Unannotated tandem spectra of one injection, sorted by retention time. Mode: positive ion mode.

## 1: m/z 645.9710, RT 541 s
mz: 115.1112; 117.0920; 173.1526; 231.1939; 289.2386; 637.4399; 637.9451; 638.4368; 640.9900; 641.4947; 641.9474; 642.4501; 642.9515; 643.5055
Relative: 2794; 3943; 4907; 1802; 3081; 4988; 2584; 4753; 2454; 2376; 5143; 9999; 3002; 2664

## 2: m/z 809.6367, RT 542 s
mz: 115.1117; 117.0906; 173.1535; 175.1339; 184.0734; 185.1347; 233.1735; 640.4404; 640.9494; 641.4429; 641.9622; 725.9093; 806.5901; 806.8934
Relative: 7464; 4519; 6025; 3834; 3904; 4041; 4519; 9999; 9795; 3560; 3423; 2670; 2944; 3218

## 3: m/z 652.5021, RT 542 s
mz: 115.1107; 117.0907; 173.1543; 626.9717; 640.9962; 641.4918; 648.9328; 649.4343; 649.5064; 649.9336; 650.0073; 650.5098
Relative: 460; 456; 543; 451; 445; 764; 1254; 871; 9887; 564; 9999; 4770

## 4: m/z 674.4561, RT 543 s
mz: 115.1128; 173.1523; 231.1938; 626.9747; 640.4438; 640.9472; 641.4423; 641.9434; 654.9401; 655.9329; 671.5004; 672.0024; 674.4531; 674.4634
Relative: 804; 928; 866; 784; 9999; 7875; 3237; 1999; 1113; 1505; 2185; 969; 1196; 1155

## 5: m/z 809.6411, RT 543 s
mz: 115.0754; 115.1114; 117.0914; 173.1556; 175.1348; 232.1994; 233.1757; 389.2449; 639.4443; 640.4420; 640.9485; 641.4558; 772.3123; 801.6086
Relative: 2312; 3128; 2788; 4353; 3334; 2176; 2788; 2720; 2108; 9999; 6940; 2380; 2108; 2176

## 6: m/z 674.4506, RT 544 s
mz: 115.1139; 117.0912; 175.1303; 233.1752; 626.9804; 640.4426; 640.9483; 641.4488; 641.9438; 642.4493; 654.9334; 655.4387; 655.9353; 672.0000
Relative: 998; 1038; 798; 858; 839; 9999; 7763; 3972; 1138; 1238; 1297; 938; 958; 1737

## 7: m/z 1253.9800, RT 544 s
mz: 115.1114; 116.1140; 173.1521; 175.1584; 637.9671; 640.4617; 784.4152; 1217.8517; 1236.9111; 1249.4282; 1251.8712
Relative: 9999; 3725; 8235; 3725; 3920; 3528; 4902; 3725; 4312; 3920; 2548

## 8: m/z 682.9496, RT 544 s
mz: 173.1540; 231.1908; 623.4278; 640.4459; 640.9449; 641.4450; 641.9484; 656.4160; 657.4129; 657.9133; 658.4105; 658.9108; 675.5106; 681.1861
Relative: 942; 829; 923; 9999; 6816; 3408; 1356; 772; 1017; 1299; 1205; 810; 847; 2090

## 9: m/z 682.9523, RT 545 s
mz: 269.7166; 623.4049; 626.9730; 640.4436; 640.9452; 641.4496; 648.4355; 657.4089; 657.9083; 658.4182; 677.5114; 677.8361; 681.1881; 681.4032
Relative: 801; 846; 961; 9999; 9677; 2563; 824; 1442; 2357; 1761; 846; 1167; 2610; 984

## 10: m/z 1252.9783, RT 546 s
mz: 173.1491; 331.2400; 637.4502; 640.4550; 640.9402; 1234.0765; 1235.9073; 1243.9930
Relative: 9999; 6858; 4854; 6858; 5998; 5426; 5426; 5714

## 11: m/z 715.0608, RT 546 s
mz: 157.1197; 215.1642; 233.1739; 282.2747; 635.4757; 637.9769; 640.4421; 640.9440; 641.4514; 657.4033; 682.9323; 694.6617; 706.0176; 711.9957
Relative: 2438; 1731; 1766; 1661; 1661; 1520; 7704; 9999; 3711; 1520; 1695; 2120; 1872; 1555

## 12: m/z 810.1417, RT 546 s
mz: 115.1099; 117.0879; 159.1358; 173.1519; 174.1540; 231.1956; 233.1734; 371.2395; 429.2701; 640.4496; 640.9421; 641.4458; 801.6109; 808.6113
Relative: 5648; 8797; 3334; 4629; 3055; 2870; 4446; 3148; 4816; 9999; 5370; 5557; 3148; 2870

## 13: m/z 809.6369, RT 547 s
mz: 115.1105; 117.0910; 173.1531; 175.1309; 231.1984; 485.3440; 640.4437; 640.9452; 641.4516; 683.4522; 701.3909; 801.1068; 801.6005; 807.0928
Relative: 3055; 6111; 9999; 5140; 4931; 2570; 5763; 5140; 4236; 2500; 2360; 2431; 5278; 3124

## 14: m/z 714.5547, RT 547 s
mz: 117.0914; 157.1218; 173.1494; 573.5253; 637.9747; 638.4622; 640.4438; 640.9435; 641.4504; 648.4465; 706.0206; 712.4212; 712.6794; 712.9180
Relative: 1642; 2571; 1999; 1464; 1571; 1428; 9999; 6460; 2856; 1607; 1749; 1678; 3214; 1535

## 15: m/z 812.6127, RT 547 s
mz: 115.1119; 117.0873; 173.1553; 231.1933; 233.1735; 234.1813; 289.2372; 429.2794; 640.4401; 640.9450; 641.4459; 809.6190; 810.1173; 810.6189
Relative: 890; 913; 2213; 867; 468; 480; 726; 492; 972; 655; 655; 6406; 9999; 3794

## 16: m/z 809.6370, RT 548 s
mz: 115.1108; 117.0910; 173.1538; 174.1534; 175.1321; 176.1386; 231.1934; 233.1749; 289.2336; 372.2309; 640.4460; 640.9479; 641.4501; 801.6049
Relative: 5196; 4525; 9999; 3226; 5668; 1613; 3226; 3937; 1495; 1575; 6967; 2244; 1653; 2754

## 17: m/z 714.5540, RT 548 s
mz: 99.0833; 115.0723; 117.0901; 157.1212; 282.2799; 640.4441; 640.9498; 641.4471; 641.9424; 706.5273; 711.9017; 712.0077; 712.4128; 712.6857
Relative: 2198; 2234; 3771; 5199; 1831; 9999; 5565; 5932; 1941; 1831; 2014; 2161; 1648; 1758

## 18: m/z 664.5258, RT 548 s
mz: 115.1128; 117.0911; 173.1553; 231.1944; 269.7191; 626.9725; 627.4785; 627.9842; 629.4526; 640.4453; 655.9985; 656.5013; 658.9870; 662.5028
Relative: 4796; 9999; 4182; 8876; 4080; 5817; 4491; 3979; 6631; 4694; 7448; 8673; 6326; 6224

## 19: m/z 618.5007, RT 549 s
mz: 115.0745; 115.1106; 117.0908; 173.1536; 174.1576; 175.1324; 231.1945; 232.1970; 233.1747; 289.2364; 291.2137; 349.2580; 407.3018; 465.3397
Relative: 812; 3796; 3679; 9999; 1489; 4548; 4638; 931; 3366; 1214; 3357; 2181; 1020; 819

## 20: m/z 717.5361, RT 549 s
mz: 99.0813; 115.1104; 157.1220; 173.1579; 175.1318; 640.4429; 640.9468; 641.4480; 706.0204; 709.5043; 714.5372; 715.0391; 715.5365; 716.0349
Relative: 769; 746; 1643; 956; 641; 3484; 1830; 967; 851; 688; 9999; 8764; 2401; 1946

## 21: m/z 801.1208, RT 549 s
mz: 115.1107; 117.0910; 173.1526; 175.1332; 215.1410; 231.1930; 233.1749; 289.2350; 327.7624; 385.8022; 797.9288; 798.2689; 798.5967; 799.5849
Relative: 4795; 6886; 9848; 5153; 3317; 5918; 5817; 3367; 3622; 3468; 5716; 5459; 6735; 9999

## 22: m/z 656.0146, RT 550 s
mz: 115.1116; 117.0914; 173.1532; 175.1337; 231.1950; 233.1729; 243.1764; 269.7185; 298.7392; 327.7567; 626.9725; 652.4819; 652.9847; 653.4904
Relative: 6606; 4014; 7686; 3179; 5124; 2471; 3427; 7255; 4786; 2222; 2315; 9999; 4107; 3983

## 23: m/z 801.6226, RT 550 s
mz: 117.0915; 159.1384; 173.1534; 175.1332; 231.1939; 233.1711; 298.7399; 327.7609; 621.4167; 797.9311; 798.2626; 798.5949; 799.5829; 799.9112
Relative: 5608; 3641; 7950; 5064; 5608; 5482; 3138; 3138; 3223; 3808; 3975; 5690; 9794; 9999

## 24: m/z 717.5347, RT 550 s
mz: 117.0901; 157.1209; 173.1542; 281.2496; 538.5156; 637.9668; 640.4362; 640.9408; 706.0214; 706.5245; 714.5376; 714.8675; 715.0364; 715.5363
Relative: 1000; 1904; 1365; 1000; 1174; 1000; 1666; 1158; 1285; 1174; 7968; 1285; 9999; 5761

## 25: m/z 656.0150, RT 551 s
mz: 115.1120; 117.0912; 173.1528; 175.1308; 231.1945; 233.1739; 269.7180; 289.2411; 298.7389; 299.2412; 301.2187; 327.7609; 356.7797; 652.4818
Relative: 5412; 2676; 9999; 1691; 4572; 3853; 3838; 2250; 4792; 2337; 1676; 3073; 1912; 1985

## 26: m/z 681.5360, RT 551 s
mz: 115.1115; 117.0899; 173.1532; 233.1741; 675.5078; 675.8437; 676.1779; 676.5139; 677.1580; 677.4889; 678.5258; 679.0274; 679.5267; 680.0336
Relative: 3508; 2894; 3533; 2508; 2975; 2934; 2841; 1680; 2508; 1881; 9999; 9470; 3442; 3282

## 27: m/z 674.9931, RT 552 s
mz: 115.1112; 117.0898; 173.1526; 231.1938; 309.2777; 640.4404; 640.9449; 666.4543; 666.9629; 670.5118; 670.9696; 671.4702; 671.9720; 672.6135
Relative: 4374; 5509; 9100; 4258; 4258; 3906; 3827; 4805; 3790; 2657; 9999; 8202; 3243; 4022

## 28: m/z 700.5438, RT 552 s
mz: 115.1108; 117.0897; 173.1531; 231.1935; 233.1727; 361.9384; 669.4637; 669.9648; 670.4661; 693.0122; 694.8480; 695.1880; 696.8420; 698.6666
Relative: 3654; 3698; 2603; 4430; 3151; 2329; 8447; 9999; 3698; 2374; 2786; 3379; 2649; 2603

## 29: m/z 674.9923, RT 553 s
mz: 115.1118; 117.0897; 173.1528; 233.1740; 269.7182; 281.2446; 309.2774; 666.4594; 666.9685; 670.0112; 670.9689; 671.4669; 671.9725; 672.6124
Relative: 3368; 4446; 4799; 3718; 2336; 2186; 2563; 3667; 2236; 2387; 9751; 9999; 3266; 3115

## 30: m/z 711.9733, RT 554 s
mz: 117.0901; 173.1494; 227.1996; 308.2906; 669.4626; 669.9678; 670.4657; 670.9682; 677.9450; 686.9304; 687.4404; 709.5214; 710.0266; 710.2095
Relative: 1440; 1108; 1302; 1025; 9999; 9970; 3352; 2189; 969; 1025; 1053; 1191; 1440; 1606

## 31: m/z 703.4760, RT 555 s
mz: 173.1506; 669.4638; 669.9681; 670.4689; 670.9706; 683.9547; 684.9530; 694.8619; 695.1941; 700.5297; 700.8660; 701.0204; 701.2061; 701.5317
Relative: 2380; 9999; 9106; 3960; 1190; 1648; 1213; 1099; 1442; 3227; 2883; 2106; 2106; 1784

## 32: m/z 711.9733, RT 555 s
mz: 173.1552; 282.2721; 307.1117; 360.2914; 651.9454; 669.4649; 669.9668; 670.4656; 670.9614; 685.9502; 686.9297; 687.4426; 687.9474; 710.0210
Relative: 690; 517; 752; 517; 564; 9999; 5922; 2477; 987; 674; 580; 846; 784; 564

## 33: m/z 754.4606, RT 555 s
mz: 640.4396; 658.9714; 669.4653; 669.9664; 670.4695; 670.9736; 671.4767; 677.4462; 677.9590; 680.4498; 686.4308; 728.9289; 752.0745
Relative: 403; 455; 9999; 6855; 4082; 1027; 650; 858; 741; 416; 468; 520; 572

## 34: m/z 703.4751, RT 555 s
mz: 233.1739; 658.9768; 668.9640; 669.4649; 669.9650; 670.4678; 670.9626; 683.9549; 684.4582; 695.8644; 700.5335; 700.8631; 701.2109; 701.5311
Relative: 896; 825; 645; 9999; 9696; 2312; 1703; 1129; 1147; 1022; 1882; 1433; 1200; 1666

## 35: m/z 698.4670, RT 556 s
mz: 231.1951; 269.7209; 330.2387; 658.4780; 669.4647; 669.9637; 670.4666; 670.9781; 677.9822; 680.6631; 694.8569; 695.5345; 696.0059; 696.8420
Relative: 1348; 1467; 1377; 1108; 9999; 4250; 1766; 1197; 958; 1138; 1377; 1348; 1857; 1078

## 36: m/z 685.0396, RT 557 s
mz: 117.0909; 173.1527; 655.9952; 656.9985; 681.0038; 681.5077; 681.8493; 682.0061; 682.1838; 682.5105; 682.8370; 683.0143; 683.1755; 683.5093
Relative: 921; 1304; 2739; 1017; 3791; 9999; 873; 5405; 1794; 2452; 1782; 873; 3147; 2320

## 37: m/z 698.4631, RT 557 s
mz: 173.1525; 231.1985; 233.1734; 268.2662; 280.2980; 282.2791; 292.2989; 349.1332; 656.0143; 669.4656; 669.9679; 670.4681; 677.6637; 694.8555
Relative: 1788; 1159; 1126; 1159; 1059; 1987; 994; 960; 1059; 9999; 3874; 4404; 1027; 1390

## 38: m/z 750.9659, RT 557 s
mz: 666.9860; 667.4849; 668.4860; 669.4657; 669.9673; 670.4675; 670.9666; 677.4620; 712.4619; 748.5217; 749.0023; 749.4069
Relative: 1692; 823; 811; 9999; 6860; 2700; 1286; 406; 429; 626; 591; 672

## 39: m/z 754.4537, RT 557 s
mz: 233.1695; 669.4656; 669.9659; 670.4655; 670.9688; 671.4678; 686.4420; 687.9379; 711.9609; 752.5754; 754.4456
Relative: 478; 9999; 7763; 3628; 1716; 914; 422; 450; 492; 408; 548

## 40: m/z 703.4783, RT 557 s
mz: 173.1497; 669.4646; 669.9664; 670.4651; 670.9684; 683.9520; 684.4543; 684.9551; 685.4515; 700.5278; 700.8652; 701.1945; 701.5300; 701.9489
Relative: 1050; 9999; 6767; 4887; 1434; 1413; 1899; 1050; 687; 1758; 1152; 2242; 808; 748

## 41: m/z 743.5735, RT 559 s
mz: 117.0907; 157.1217; 371.2284; 665.0107; 666.9838; 669.4633; 669.9686; 670.4631; 670.9788; 711.9589; 739.4285; 739.9297; 741.4441; 741.9294
Relative: 1600; 2234; 1367; 2234; 1666; 9999; 6332; 1999; 1433; 1300; 1700; 1966; 2267; 1267

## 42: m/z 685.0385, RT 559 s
mz: 117.0904; 173.1537; 655.9935; 681.0012; 681.1767; 681.5067; 681.8546; 682.0060; 682.1866; 682.5090; 682.8401; 683.0031; 683.1725; 683.5045
Relative: 1346; 1135; 1697; 3235; 1060; 9999; 848; 7846; 848; 3266; 2280; 1166; 3383; 2237

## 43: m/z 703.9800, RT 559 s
mz: 115.1114; 117.0886; 173.1528; 669.4646; 669.9657; 670.4691; 670.9778; 683.9551; 684.4576; 700.5316; 700.8677; 701.2071; 701.5369; 702.1829
Relative: 674; 600; 1110; 9999; 5966; 2878; 1680; 1169; 975; 1484; 884; 989; 1019; 1154

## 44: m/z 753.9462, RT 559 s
mz: 668.4999; 669.4666; 669.9680; 670.4664; 670.9703; 677.4478
Relative: 497; 9999; 8647; 4519; 2162; 474

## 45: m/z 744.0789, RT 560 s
mz: 157.1212; 233.1753; 309.2717; 664.5088; 665.0172; 666.9890; 667.4871; 669.4666; 669.9662; 670.4722; 670.9659; 741.5240; 741.9346; 742.4247
Relative: 4326; 1692; 1817; 1944; 1756; 3258; 1410; 9999; 7395; 4481; 2163; 2193; 1661; 1473

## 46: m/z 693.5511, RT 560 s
mz: 115.1108; 117.0928; 173.1516; 299.2410; 485.3448; 655.9931; 656.4877; 662.6403; 669.4598; 676.6714; 685.5107; 690.5138; 690.6675; 691.0349
Relative: 6664; 7162; 6418; 5555; 4444; 5801; 5801; 4073; 5555; 6913; 7284; 9999; 4444; 5309

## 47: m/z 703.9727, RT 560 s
mz: 117.0903; 272.1956; 669.4644; 669.9680; 670.4662; 670.9695; 683.9594; 684.4491; 695.1924; 699.9446; 700.5295; 700.8675; 701.2009; 702.1849
Relative: 1506; 842; 9999; 8276; 4619; 1506; 1506; 1076; 2152; 900; 2093; 3464; 1859; 2680

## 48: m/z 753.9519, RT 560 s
mz: 669.4631; 669.9664; 670.4677; 670.9650; 711.9589; 750.0222; 751.5826
Relative: 9999; 6879; 3359; 1470; 547; 408; 440

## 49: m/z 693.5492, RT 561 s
mz: 115.1110; 117.0916; 173.1528; 175.1281; 233.1749; 269.7229; 655.9895; 656.4971; 669.4621; 676.6567; 685.0176; 685.5172; 686.0171; 687.4994
Relative: 4647; 4647; 9999; 2347; 5727; 3472; 3050; 5959; 2534; 4178; 6617; 3380; 2440; 2629

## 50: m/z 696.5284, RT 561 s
mz: 115.1105; 117.0910; 173.1521; 233.1707; 289.2364; 669.4620; 669.9621; 670.4736; 685.0249; 685.5152; 693.5308; 694.0305; 694.5305; 694.8530
Relative: 1205; 1157; 1889; 878; 800; 1407; 1476; 771; 752; 858; 9999; 8715; 3798; 762

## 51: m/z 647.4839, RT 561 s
mz: 115.1106; 117.0902; 173.1531; 174.1548; 175.1313; 231.1950; 232.1923; 233.1748; 289.2359; 291.2164; 349.2569; 407.2974; 465.3387; 523.3810
Relative: 3278; 3161; 9999; 1143; 2917; 3977; 926; 3933; 1545; 2063; 1969; 1595; 864; 1009

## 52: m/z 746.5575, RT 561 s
mz: 157.1224; 309.2785; 664.4999; 666.9854; 667.4876; 669.4623; 669.9640; 670.4723; 670.9608; 735.0494; 743.5566; 744.0552; 744.5562; 744.6655
Relative: 2587; 3559; 1591; 1563; 2479; 8439; 6440; 1348; 1725; 1509; 9648; 9999; 6440; 1186

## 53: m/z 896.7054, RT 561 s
mz: 115.1105; 117.0910; 173.1527; 174.1558; 231.1938; 233.1731; 429.2833; 575.5060; 669.4590; 669.9635; 814.5645; 815.0586; 815.5753; 894.6917
Relative: 4295; 4361; 9999; 2818; 4160; 6373; 3489; 4092; 3423; 4832; 3959; 3690; 3219; 3555

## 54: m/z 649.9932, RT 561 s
mz: 115.1105; 117.0904; 173.1526; 175.1321; 231.1946; 233.1732; 289.2367; 291.2154; 349.2581; 407.2980; 465.3368; 581.4260; 647.4888; 649.9848
Relative: 3059; 3208; 9999; 3640; 4841; 3259; 1136; 2778; 1384; 1053; 1368; 1169; 920; 3110

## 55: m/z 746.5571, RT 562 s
mz: 99.0777; 117.0895; 157.1225; 159.1364; 309.2751; 666.9821; 667.4877; 669.4641; 669.9694; 670.4651; 736.0464; 743.5571; 744.0584; 744.5606
Relative: 884; 1428; 1020; 1020; 2881; 952; 1361; 6938; 3923; 2290; 1066; 9999; 6235; 3786

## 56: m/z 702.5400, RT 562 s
mz: 115.1114; 117.0914; 173.1536; 233.1746; 669.4651; 669.9625; 670.4649; 695.1916; 698.4869; 698.9878; 699.4885; 699.9913; 700.5297; 700.8686
Relative: 1427; 1780; 1442; 1442; 6293; 3632; 2308; 1824; 3896; 9472; 9999; 3352; 9189; 6191

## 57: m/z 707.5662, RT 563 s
mz: 173.1534; 307.2660; 365.1367; 669.4665; 669.9678; 670.4684; 703.9990; 704.1613; 704.5016; 704.8409; 705.0019; 705.4918; 705.8234; 705.9968
Relative: 2623; 1807; 2537; 5247; 3731; 2682; 8922; 3528; 9999; 2011; 3964; 5479; 1836; 1895

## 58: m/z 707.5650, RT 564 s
mz: 117.0910; 173.1529; 269.2463; 365.1338; 669.4643; 669.9677; 703.8406; 703.9958; 704.1740; 704.4956; 704.6398; 705.0023; 705.5004; 706.0046
Relative: 1410; 2182; 1359; 1343; 1493; 1208; 1359; 7146; 2215; 9999; 2114; 6375; 3323; 1343

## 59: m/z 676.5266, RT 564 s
mz: 115.1113; 117.0906; 173.1537; 175.1325; 231.1938; 233.1740; 269.7174; 270.2225; 283.2624; 289.2351; 291.2147; 298.7401; 407.3001; 674.9725
Relative: 4848; 3811; 9999; 2737; 4716; 6113; 3132; 1584; 2057; 1830; 2226; 3020; 1566; 5224

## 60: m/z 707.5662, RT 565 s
mz: 115.1105; 116.1148; 117.0913; 173.1525; 231.1948; 695.9782; 703.8459; 703.9964; 704.1672; 704.4986; 704.9976; 705.5028; 705.8151; 706.0032
Relative: 1553; 580; 1275; 2256; 638; 1014; 981; 6719; 825; 9999; 6033; 2199; 916; 1095

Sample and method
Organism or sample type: Homo sapiens
Mass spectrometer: maXis
Preparation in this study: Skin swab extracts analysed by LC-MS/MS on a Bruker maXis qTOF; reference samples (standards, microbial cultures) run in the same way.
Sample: material: skin swab
Data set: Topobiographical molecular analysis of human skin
